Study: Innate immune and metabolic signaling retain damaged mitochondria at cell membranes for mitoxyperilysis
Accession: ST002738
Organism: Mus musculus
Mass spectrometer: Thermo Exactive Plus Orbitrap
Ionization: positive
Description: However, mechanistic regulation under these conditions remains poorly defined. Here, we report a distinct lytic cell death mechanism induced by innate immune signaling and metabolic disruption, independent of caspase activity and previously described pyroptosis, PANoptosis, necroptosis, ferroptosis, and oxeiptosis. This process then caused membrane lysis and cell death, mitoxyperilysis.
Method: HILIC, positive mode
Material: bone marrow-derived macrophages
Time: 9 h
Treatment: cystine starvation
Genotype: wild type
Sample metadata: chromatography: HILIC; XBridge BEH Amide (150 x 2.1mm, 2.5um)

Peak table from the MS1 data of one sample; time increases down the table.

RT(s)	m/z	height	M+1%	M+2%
313	74.1132	5.1e5	-	-
313	194.1536	4.7e5	-	-
313	137.1072	4.5e5	-	-
313	173.2010	4.2e5	-	-
316	258.1692	3.3e6	-	-
316	119.0854	2.9e6	-	-
316	120.0806	2.9e6	-	-
316	288.1983	2.8e6	-	-
316	372.2918	2.8e6	-	-
316	199.1564	2.6e6	-	-
316	274.1827	2.5e6	-	-
316	490.2427	2.0e6	-	-
316	124.0759	1.9e6	-	-
316	145.1082	1.9e6	-	-
316	302.2139	1.6e6	-	-
316	107.0854	1.6e6	-	-
316	143.1177	1.4e6	-	-
316	330.2450	1.3e6	-	-
316	130.0861	1.2e6	-	-
316	60.0558	1.2e6	-	-
316	111.0440	8.7e5	-	-
316	83.0491	7.7e5	-	-
316	142.0861	5.1e5	-	-
316	149.0231	5.0e5	-	-
318	116.0817	3.0e6	-	-
318	887.5609	2.6e6	49	-
318	177.1118	2.2e6	-	-
318	782.5660	2.1e6	44	-
318	209.1511	1.9e6	-	-
318	808.5820	1.2e6	55	-
318	885.5448	1.1e6	49	-
318	143.1541	8.5e5	-	-
318	810.5987	7.8e5	-	-
318	170.1285	7.0e5	-	-
318	87.0916	6.8e5	-	-
318	240.0449	6.3e5	-	-
318	750.5398	5.7e5	-	-
318	353.1153	5.0e5	-	-
318	748.5238	4.4e5	-	-
318	780.5502	4.3e5	-	-
